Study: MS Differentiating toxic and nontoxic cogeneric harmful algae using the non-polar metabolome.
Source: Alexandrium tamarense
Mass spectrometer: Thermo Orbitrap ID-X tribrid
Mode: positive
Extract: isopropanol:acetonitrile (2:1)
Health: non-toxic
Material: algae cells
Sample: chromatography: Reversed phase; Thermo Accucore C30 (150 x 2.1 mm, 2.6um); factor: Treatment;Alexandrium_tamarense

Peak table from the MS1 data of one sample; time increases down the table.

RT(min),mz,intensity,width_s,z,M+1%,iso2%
2.46,960.633,1.2e6,3,1,61,22
2.46,798.573,1.0e6,7,1,61,-
2.46,392.373,9.6e5,3,1,23,-
2.46,774.552,8.9e5,3,1,46,-
2.46,766.525,5.5e5,3,1,40,-
2.46,430.353,4.4e5,3,-,-,-
2.46,702.479,3.4e5,2,-,-,-
2.46,434.420,3.2e5,3,-,-,-
2.46,610.489,3.1e5,2,-,-,-
2.47,800.567,1.6e6,3,1,57,-
2.47,696.526,6.5e5,4,1,53,-
2.47,303.289,6.4e5,3,-,-,-
2.47,728.425,5.5e5,3,-,-,-
2.47,608.473,3.9e5,3,-,-,-
2.47,798.479,3.7e5,3,1,51,-
2.47,561.418,3.0e5,2,-,-,-
2.47,325.271,2.9e5,3,-,-,-
2.48,926.635,1.7e6,4,1,67,20
2.48,866.578,1.3e6,3,1,50,10
2.48,868.630,7.6e5,3,-,-,-
2.48,746.557,3.7e5,3,1,50,-
2.48,719.450,2.9e5,3,1,64,-
2.49,902.395,2.6e6,3,1,57,22
2.49,930.426,1.8e6,3,1,66,17
2.49,978.667,1.6e6,3,1,69,22
2.49,972.473,1.3e6,3,1,59,16
2.49,742.526,1.2e6,3,1,54,14
2.49,384.347,7.4e5,14,-,-,-
2.49,986.488,7.4e5,4,1,73,26
2.49,704.510,5.6e5,3,1,46,-
2.49,676.478,4.3e5,4,1,61,-
2.49,665.418,3.8e5,6,1,66,-
2.49,681.434,3.4e5,3,1,57,-
2.49,907.350,3.3e5,3,1,58,-
2.50,904.594,2.7e6,9,1,61,-
2.50,664.478,1.7e6,3,1,51,13
2.50,688.494,1.0e6,7,1,42,14
2.50,429.405,9.0e5,7,1,22,-
2.50,885.368,6.4e5,3,1,52,-
2.50,713.462,5.8e5,3,1,42,83
2.50,883.570,3.0e5,3,-,-,-
2.50,816.599,2.8e5,10,1,45,-
2.50,559.418,2.7e5,3,-,-,-
2.50,886.583,2.4e6,4,1,58,-
2.50,844.594,6.7e5,5,1,52,-
2.50,566.463,5.9e5,3,1,32,-
2.50,487.447,5.1e5,7,1,24,-
2.50,660.462,4.7e5,8,1,57,-
2.50,760.536,4.2e5,4,1,55,-
2.50,471.452,3.9e5,7,1,35,-
2.50,619.418,3.2e5,4,1,37,-
2.50,894.573,2.8e5,3,-,-,-
2.51,786.552,1.9e6,4,1,49,-
2.51,473.431,1.2e6,7,1,25,-
2.51,862.604,8.5e5,12,-,-,-
2.51,652.500,7.8e5,3,1,57,-
2.51,868.570,7.1e5,8,-,-,-
2.51,430.364,4.6e5,6,1,24,-
2.51,749.439,4.3e5,3,-,-,-
2.51,938.591,3.1e5,7,-,-,-
2.52,756.541,1.9e6,3,1,40,12
2.52,784.476,7.5e5,3,1,42,-
2.52,538.468,5.2e5,3,1,33,-
2.52,752.510,4.5e5,3,1,47,-
2.52,244.191,4.5e5,8,-,-,-
2.52,582.407,3.3e5,6,-,-,-
2.53,964.651,2.2e6,3,1,72,23
2.53,780.541,1.4e6,3,1,46,-
2.53,854.614,1.3e6,3,1,56,15
2.53,866.614,5.8e5,4,1,55,-
2.53,515.392,4.2e5,3,1,33,-
2.54,449.384,4.7e5,3,-,-,-
2.54,950.635,3.9e5,5,1,63,23
2.54,860.625,3.7e5,7,1,76,-
2.54,788.610,3.4e5,3,1,50,-
2.54,666.515,2.8e5,3,-,-,-
2.55,962.648,1.5e6,3,1,66,-
2.55,728.510,1.4e6,4,1,45,14
2.55,471.366,9.1e5,4,1,35,-
2.55,494.442,9.0e5,3,1,31,-
2.55,934.617,7.1e5,4,1,56,24
2.55,608.473,7.1e5,3,1,33,-
2.55,917.591,5.9e5,4,1,71,32
2.55,536.489,3.3e5,3,1,47,-
2.55,857.610,3.0e5,4,1,51,-
2.55,1110.621,2.9e5,3,1,79,-
2.56,522.437,6.2e5,3,1,29,-
2.56,841.579,4.1e5,4,1,42,-
2.56,744.584,3.5e5,3,1,41,-
2.56,386.327,3.1e5,3,-,-,-
2.57,714.446,2.2e6,3,1,36,7
2.57,450.415,9.8e5,3,1,24,-
2.57,628.473,6.6e5,3,1,48,-
2.57,492.462,5.4e5,3,1,27,-
2.57,882.609,4.6e5,3,1,55,-
2.57,622.489,2.8e5,3,-,-,-
2.58,830.578,1.6e6,4,1,44,-
2.58,312.326,1.4e6,4,1,22,-
2.58,405.357,1.3e6,3,1,32,-
2.58,427.339,1.2e6,3,1,27,-
2.58,700.557,4.0e5,3,1,37,-
2.58,934.553,3.8e5,3,-,-,-
2.58,906.600,3.6e5,9,-,-,-
2.58,881.648,3.2e5,3,1,67,-
2.58,863.614,3.1e5,3,1,62,-
2.59,926.636,2.5e6,3,1,55,18
2.59,804.562,2.2e6,8,1,47,-
2.59,848.589,1.5e6,3,-,-,-
2.59,802.477,1.2e6,3,1,45,11
2.59,890.605,9.2e5,9,1,22,-
2.59,834.610,4.6e5,4,1,56,-
2.59,922.552,4.5e5,3,1,75,66
2.59,700.455,3.3e5,2,-,-,-
2.59,754.526,3.0e5,4,-,-,-
2.59,1004.718,2.9e5,4,-,-,-
2.59,311.237,2.8e5,4,-,-,-
2.60,974.584,1.6e6,4,1,71,-
2.60,1875.071,1.5e6,3,1,130,78
2.60,1880.026,5.8e5,3,1,116,62
2.60,1019.495,3.9e5,4,-,-,-
2.60,396.326,3.5e5,3,-,-,-
2.61,852.599,2.1e6,4,1,53,-
2.61,766.526,2.1e6,3,1,60,14
2.61,828.547,6.8e5,3,1,42,-
2.61,972.549,6.3e5,4,1,59,-
2.61,656.531,5.4e5,3,1,40,-
2.61,776.568,5.3e5,6,1,62,-
2.61,546.436,5.2e5,3,1,26,-
2.61,850.529,4.4e5,3,1,55,-
2.61,828.584,3.5e5,5,1,52,-
2.61,578.406,3.5e5,3,-,-,-
2.61,564.447,3.3e5,2,-,-,-
2.61,605.420,3.2e5,4,1,39,-
2.61,985.681,3.1e5,5,-,-,-
2.61,1016.631,2.9e5,3,1,47,-
2.61,378.358,2.0e6,3,1,24,-
2.61,361.331,1.9e6,3,1,26,-
2.61,383.313,9.6e5,3,1,32,-
2.61,406.389,9.3e5,3,1,31,-
2.61,826.604,7.9e5,4,1,53,-
2.61,749.797,7.2e5,3,1,31,-
2.61,780.599,5.0e5,3,-,-,-
2.61,678.494,4.3e5,4,1,40,-
2.61,769.507,3.8e5,3,-,-,-
2.61,988.687,3.8e5,5,1,58,-
2.61,1018.698,3.7e5,3,1,56,-
2.61,990.666,3.6e5,3,1,57,-
2.61,896.556,3.2e5,4,1,65,-
2.61,725.521,3.0e5,4,2,64,-
2.62,436.342,2.2e6,4,1,33,-
2.62,478.389,1.1e6,4,1,39,-
2.62,478.410,9.9e5,3,-,-,-
2.62,492.405,6.5e5,3,1,37,-
2.62,386.411,6.1e5,3,-,-,-
2.62,612.505,5.9e5,2,-,-,-
2.62,871.589,5.2e5,3,-,-,-
2.62,767.509,4.0e5,3,-,-,-
2.62,450.379,3.9e5,4,-,-,-
2.62,910.571,3.9e5,3,1,73,-
2.62,897.605,3.5e5,2,-,-,-
2.62,681.495,3.4e5,2,2,94,-
2.62,745.559,3.2e5,3,-,-,-
2.62,703.508,3.0e5,2,2,62,-
2.63,843.558,2.8e6,3,1,49,14
2.63,363.335,2.4e6,3,1,18,-
2.63,455.334,1.9e6,3,1,23,-
2.63,413.266,1.6e6,3,1,22,-
2.63,753.612,1.2e6,3,1,56,-
2.63,416.373,8.7e5,3,-,-,-
2.63,643.436,7.3e5,4,1,52,-
2.63,826.532,4.7e5,4,1,49,-
2.63,849.517,3.8e5,3,-,-,-
2.64,936.569,2.8e6,3,1,57,16
2.64,744.541,2.6e6,3,1,52,14
2.64,703.680,2.0e6,2,1,34,-
2.64,385.390,1.0e6,4,1,32,-
2.64,789.636,8.7e5,3,1,54,-
2.64,704.510,8.6e5,3,1,32,-
2.64,702.214,7.0e5,3,-,-,-
2.64,342.350,6.6e5,4,-,-,-
2.64,1045.029,3.8e5,2,-,-,-
2.64,415.342,3.2e5,4,-,-,-
2.64,317.305,3.2e5,2,-,-,-
2.64,343.263,2.8e5,3,-,-,-
2.64,399.406,2.8e5,2,-,-,-
2.65,805.566,9.4e5,2,-,-,-
2.65,822.529,5.7e5,3,-,-,-
2.65,880.594,5.4e5,4,1,78,-
2.65,922.560,4.6e5,6,-,-,-
2.65,568.478,3.7e5,4,-,-,-
2.65,1272.890,3.4e5,3,-,-,-
2.66,1879.604,1.0e6,4,1,106,46
2.66,173.449,7.4e5,5,-,-,-
2.66,844.579,6.8e5,4,-,-,-
2.66,769.489,5.7e5,4,-,-,-
2.66,968.682,3.8e5,7,1,62,-
2.67,728.510,2.4e6,4,1,46,10
2.67,846.550,4.1e5,4,-,-,-
2.67,940.317,3.9e5,4,-,-,-
2.67,931.542,3.9e5,4,1,83,-
2.67,956.930,3.5e5,3,-,-,-
2.67,957.534,3.2e5,4,-,-,-
2.68,607.436,1.7e6,4,1,48,-
2.68,868.570,1.2e6,6,1,68,36
2.68,1032.662,1.1e6,4,1,68,23
2.68,990.703,1.1e6,4,1,73,-
2.68,333.242,7.6e5,4,-,-,-
2.68,853.578,5.6e5,3,-,-,-
2.68,975.579,5.3e5,3,-,-,-
2.68,875.584,4.8e5,3,1,30,-
2.69,889.602,2.7e6,6,-,-,-
2.69,766.583,2.4e6,3,1,52,-
2.69,1018.646,1.1e6,4,1,91,-
2.69,976.651,9.4e5,3,1,67,-
2.69,1709.011,6.3e5,4,1,144,80
2.69,733.465,6.2e5,6,-,-,-
2.69,786.515,5.6e5,4,-,-,-
2.69,922.605,5.5e5,3,1,81,-
2.69,1804.074,5.2e5,3,-,-,-
2.69,900.599,5.1e5,6,-,-,-
2.69,969.497,4.3e5,5,1,64,-
2.69,923.563,3.6e5,6,1,66,-
2.69,770.493,3.4e5,5,-,-,-
2.70,368.425,1.7e6,4,1,39,-
2.70,633.434,1.5e6,4,1,39,-
2.70,1884.057,9.5e5,6,1,116,88
2.70,840.620,8.9e5,3,1,66,-
2.70,524.452,4.7e5,3,-,-,-
2.70,1884.118,4.6e5,5,-,-,-
2.70,780.541,3.5e5,3,1,65,-
2.70,864.599,2.9e5,3,1,44,-
2.71,628.478,2.8e6,4,1,49,6
2.71,770.557,1.5e6,4,1,42,-
2.71,820.573,1.3e6,3,1,69,23
2.71,1004.682,1.3e6,4,1,69,23
2.71,974.564,8.6e5,6,1,65,-
2.71,593.442,6.8e5,3,1,36,-
2.71,611.452,4.9e5,3,-,-,-
2.71,632.473,4.8e5,3,1,49,-
2.71,984.677,4.7e5,12,1,42,-
2.71,809.576,3.6e5,3,-,-,-
2.71,973.568,3.5e5,4,-,-,-
2.71,708.484,3.0e5,6,-,-,-
2.72,416.373,3.0e6,3,1,31,-
2.72,436.342,2.9e6,3,1,35,-
2.72,478.389,1.6e6,3,1,32,-
2.72,656.510,1.2e6,3,1,38,-
2.72,259.190,8.1e5,6,-,-,-
2.72,698.557,7.2e5,3,-,-,-
2.72,279.159,6.5e5,6,-,-,-
2.72,800.567,5.4e5,3,-,-,-
2.72,801.571,4.7e5,2,-,-,-
2.72,910.641,4.0e5,4,-,-,-
2.72,1020.713,3.8e5,2,-,-,-
2.72,798.588,3.6e5,5,-,-,-
2.72,724.557,3.4e5,3,-,-,-
2.72,654.494,3.3e5,5,-,-,-
2.72,712.573,3.2e5,3,-,-,-
2.73,393.298,2.5e6,3,1,21,-
2.73,810.573,1.3e6,9,1,54,15
2.73,434.384,8.4e5,3,-,-,-
2.73,480.426,7.2e5,3,-,-,-
2.73,458.420,6.8e5,4,-,-,-
2.73,492.405,6.7e5,5,1,44,-
2.73,688.494,6.0e5,3,1,42,-
2.73,783.575,5.1e5,4,1,62,-
2.73,472.436,4.1e5,4,-,-,-
2.73,582.407,3.9e5,7,-,-,-
2.73,485.381,3.6e5,3,-,-,-
2.73,1021.511,3.0e5,3,-,-,-
2.73,625.425,2.2e6,6,1,50,14
2.73,388.342,1.1e6,6,1,20,-
2.73,565.404,8.6e5,5,1,43,-
2.73,1314.863,6.0e5,3,1,87,-
2.73,665.418,5.7e5,3,1,48,-
2.73,1276.705,5.1e5,3,1,63,-
2.73,1000.648,3.8e5,2,-,-,-
2.74,708.416,2.6e6,3,1,41,10
2.74,746.596,2.3e6,2,-,-,-
2.74,722.431,2.0e6,3,1,37,11
2.74,739.606,1.9e6,2,1,34,-
2.74,666.369,1.9e6,3,1,39,11
2.74,741.640,1.5e6,2,-,-,-
2.74,764.606,1.2e6,2,-,-,-
2.74,759.651,1.2e6,2,-,-,-
2.74,402.339,8.8e5,3,-,-,-
2.74,660.463,8.2e5,4,1,47,18
2.74,770.668,5.6e5,2,-,-,-
2.74,768.582,5.4e5,5,-,-,-
2.74,647.449,5.2e5,4,-,-,-
2.74,724.536,4.9e5,3,1,45,-
2.74,702.551,4.7e5,3,1,51,-
2.74,888.656,4.3e5,2,-,-,-
2.74,782.485,3.5e5,7,-,-,-
2.74,642.494,3.4e5,7,-,-,-
2.75,621.311,2.8e6,3,1,34,-
2.75,777.456,1.6e6,2,1,36,-
2.75,396.347,1.3e6,3,1,28,-
2.75,764.568,9.2e5,3,1,47,-
2.75,359.316,7.8e5,4,1,32,-
2.75,376.342,6.6e5,3,-,-,-
2.75,694.466,6.5e5,3,1,31,-
2.75,341.305,5.3e5,4,-,-,-
2.75,866.591,4.7e5,9,1,72,-
2.75,445.382,4.1e5,3,-,-,-
2.75,954.666,3.6e5,5,-,-,-
2.76,1150.794,1.6e6,3,1,62,-
2.76,904.524,9.1e5,4,1,51,-
2.76,1715.034,6.3e5,3,1,126,74
2.76,680.531,5.2e5,4,-,-,-
2.76,804.493,3.8e5,2,-,-,-
2.76,749.459,3.5e5,4,-,-,-
2.76,1149.797,3.0e5,3,-,-,-
2.77,732.541,1.3e6,4,1,47,-
2.77,760.500,1.3e6,4,1,47,-
2.77,1538.966,4.8e5,2,-,-,-
2.77,848.625,4.2e5,4,-,-,-
2.77,710.499,3.4e5,7,-,-,-
2.78,767.474,2.9e6,3,1,53,-
2.78,854.578,2.3e6,4,1,55,19
2.78,810.496,1.8e6,4,1,38,-
2.78,868.594,1.6e6,4,1,82,-
2.78,1741.049,1.6e6,3,1,119,85
2.78,173.448,1.1e6,3,-,-,-
2.78,809.500,5.8e5,4,-,-,-
2.78,257.190,5.5e5,4,-,-,-
2.78,778.290,5.4e5,4,-,-,-
2.78,790.784,5.1e5,4,-,-,-
2.78,587.410,5.0e5,4,-,-,-
2.78,798.515,4.9e5,2,-,-,-
2.78,810.515,4.3e5,3,-,-,-
2.78,623.450,4.2e5,2,-,-,-
2.78,862.583,3.8e5,4,-,-,-
2.78,1577.965,3.8e5,4,-,-,-
2.79,811.511,2.9e6,4,-,-,-
2.79,332.230,1.8e6,3,-,-,-
2.79,622.447,5.0e5,3,-,-,-
2.79,806.432,4.9e5,4,-,-,-
2.79,768.542,4.7e5,3,1,49,-
2.79,594.494,4.5e5,2,-,-,-
2.79,956.682,4.5e5,5,1,70,-
2.79,840.562,3.7e5,4,-,-,-
2.79,1578.998,3.4e5,3,1,111,-
2.80,754.477,7.4e5,3,-,-,-
2.80,886.583,7.1e5,6,1,79,-
2.80,922.641,3.5e5,4,-,-,-
2.80,826.547,3.1e5,4,-,-,-
2.80,239.179,2.9e5,3,-,-,-
2.81,692.488,6.7e5,4,-,-,-
2.81,979.539,6.0e5,4,1,67,-
2.81,852.620,4.8e5,4,-,-,-
2.81,986.584,4.3e5,3,-,-,-
2.81,643.497,2.8e5,5,-,-,-
2.82,1006.698,1.2e6,4,1,53,-
2.82,478.389,9.5e5,3,-,-,-
2.82,805.429,7.4e5,6,-,-,-
2.82,851.586,6.2e5,3,-,-,-
2.82,728.567,6.1e5,3,-,-,-
2.82,844.557,3.7e5,3,-,-,-
2.82,844.593,3.5e5,2,-,-,-
2.82,367.336,3.3e5,2,-,-,-
2.83,416.373,2.6e6,3,1,25,-
2.83,950.584,2.6e6,6,1,56,19
2.83,436.342,1.7e6,3,1,41,-
2.83,850.583,7.1e5,4,-,-,-
2.83,846.588,5.5e5,3,1,69,-
2.83,636.505,4.4e5,3,1,62,-
2.83,864.575,4.2e5,5,-,-,-
2.84,874.641,1.1e6,4,-,-,-
2.84,779.472,1.1e6,2,-,-,-
2.84,934.641,9.9e5,4,1,58,22
2.84,946.641,8.8e5,3,1,51,-
2.84,866.614,3.8e5,2,-,-,-
2.84,360.326,3.5e5,2,-,-,-
2.84,1558.934,1.6e6,7,-,-,-
2.84,700.536,1.4e6,4,1,44,-
2.84,734.557,9.2e5,4,1,57,-
2.84,1744.068,5.2e5,2,-,-,-
2.84,706.526,4.7e5,2,-,-,-
2.84,550.468,4.2e5,2,-,-,-
2.85,770.557,9.9e5,4,1,65,-
2.85,904.724,6.5e5,5,1,70,-
2.85,1542.997,6.2e5,3,1,65,44
2.86,784.573,1.4e6,3,1,54,-
2.86,940.651,6.1e5,4,-,-,-
2.86,868.651,5.8e5,3,-,-,-
2.86,780.282,3.3e5,3,-,-,-
2.87,856.594,2.9e6,4,1,65,17
2.87,750.552,2.2e6,4,1,63,-
2.87,1046.678,7.8e5,4,1,44,-
2.87,589.425,5.5e5,4,1,50,-
2.87,827.542,5.4e5,5,1,48,-
2.87,895.496,5.1e5,3,-,-,-
2.87,887.697,3.7e5,3,-,-,-
2.87,742.479,3.4e5,3,-,-,-
2.87,865.579,2.8e5,9,-,-,-
2.88,769.489,2.9e6,3,1,38,19
2.88,1935.164,2.8e6,3,1,115,87
2.88,1004.631,1.4e6,6,1,87,-
2.88,834.600,8.5e5,4,-,-,-
